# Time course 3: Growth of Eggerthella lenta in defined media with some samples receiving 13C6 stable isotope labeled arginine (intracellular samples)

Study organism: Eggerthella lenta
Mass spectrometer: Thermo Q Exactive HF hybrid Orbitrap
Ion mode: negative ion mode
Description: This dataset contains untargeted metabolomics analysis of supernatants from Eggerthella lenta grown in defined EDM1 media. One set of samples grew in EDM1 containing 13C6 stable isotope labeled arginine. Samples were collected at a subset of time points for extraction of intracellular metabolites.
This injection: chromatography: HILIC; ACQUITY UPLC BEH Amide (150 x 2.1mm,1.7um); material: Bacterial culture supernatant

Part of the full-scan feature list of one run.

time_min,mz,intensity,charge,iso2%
3.82,314.818,7.6e3,-,-
3.83,212.134,1.8e4,-,-
3.83,122.025,1.5e4,-,-
3.83,189.811,9.6e3,-,-
3.84,113.009,2.1e4,-,-
3.84,223.908,1.4e4,-,-
3.84,190.939,1.1e4,-,-
3.84,100.040,1.0e4,-,-
3.84,340.855,7.1e3,-,-
3.86,135.971,8.3e3,-,-
3.86,171.066,7.4e3,-,-
3.86,321.872,7.3e3,-,-
3.86,165.929,7.0e3,-,-
3.86,200.093,7.0e3,-,-
3.86,405.832,6.9e3,-,-
3.86,389.799,6.8e3,-,-
3.87,161.843,8.6e3,-,-
3.88,212.017,2.1e4,-,-
3.88,146.906,1.3e4,-,-
3.88,261.813,1.2e4,-,-
3.88,146.969,1.1e4,-,-
3.88,157.872,8.9e3,-,-
3.88,185.093,8.0e3,-,-
3.89,223.900,1.2e4,-,-
3.89,82.972,7.8e3,-,-
3.91,135.011,5.1e4,-,-
3.91,117.919,1.6e4,-,-
3.91,146.941,1.3e4,-,-
3.92,165.023,3.8e4,-,-
3.92,387.843,1.0e4,-,-
3.92,486.767,8.2e3,-,-
3.92,146.932,8.2e3,-,-
3.92,206.155,7.5e3,-,-
3.92,193.070,7.1e3,-,-
3.93,122.976,7.8e3,-,-
3.93,372.808,7.5e3,-,-
3.95,256.822,1.8e4,-,-
3.95,258.819,1.7e4,-,-
3.95,194.856,1.5e4,-,-
3.95,231.998,1.5e4,-,-
3.95,209.834,9.9e3,-,-
3.95,331.933,9.0e3,-,-
3.95,294.831,8.6e3,-,-
3.95,117.056,8.5e3,-,-
3.95,391.871,8.3e3,-,-
3.95,65.015,8.2e3,-,-
3.95,192.900,8.2e3,-,-
3.95,173.082,8.0e3,-,-
3.95,163.840,7.6e3,-,-
3.96,259.816,7.0e4,-,-
3.96,219.846,5.3e4,-,-
3.96,195.811,4.6e4,-,-
3.96,317.830,4.5e4,-,-
3.96,221.843,3.7e4,-,-
3.96,171.947,1.9e4,-,-
3.96,174.926,1.8e4,-,-
3.96,319.828,1.4e4,-,-
3.96,168.990,1.2e4,-,-
3.96,121.944,1.2e4,-,-
3.96,153.869,9.7e3,-,-
3.96,384.847,8.8e3,-,-
3.96,181.838,7.7e3,-,-
3.97,199.805,3.0e4,-,-
3.97,354.032,1.9e4,-,-
3.97,112.981,1.3e4,-,-
3.97,263.854,9.8e3,-,-
3.97,135.971,9.8e3,-,-
3.97,319.889,7.9e3,-,-
3.97,329.810,7.2e3,-,-
3.98,140.986,5.3e4,-,-
3.98,253.827,1.6e4,-,-
3.98,188.888,1.2e4,-,-
3.98,210.060,1.0e4,-,-
3.98,91.009,9.9e3,-,-
3.98,166.833,9.2e3,-,-
3.98,184.890,8.2e3,-,-
3.99,61.987,3.1e4,-,-
3.99,61.991,1.2e4,-,-
3.99,239.852,1.1e4,-,-
3.99,309.047,9.7e3,-,-
3.99,347.872,7.4e3,-,-
3.99,191.862,7.4e3,-,-
4.01,163.897,3.7e4,-,-
4.01,325.185,3.4e4,1,-
4.01,196.853,1.7e4,-,-
4.01,169.834,1.5e4,-,-
4.01,188.949,1.4e4,-,-
4.01,385.874,9.0e3,-,-
4.01,171.832,8.7e3,-,-
4.01,161.057,8.4e3,-,-
4.01,143.952,8.4e3,-,-
4.01,143.054,8.3e3,-,-
4.02,339.200,1.2e4,-,-
4.02,118.927,1.2e4,-,-
4.02,335.836,1.1e4,-,-
4.02,206.155,8.6e3,-,-
4.02,115.015,8.3e3,-,-
4.03,265.851,6.2e4,-,-
4.03,197.963,6.1e4,-,-
4.03,311.169,2.6e4,-,-
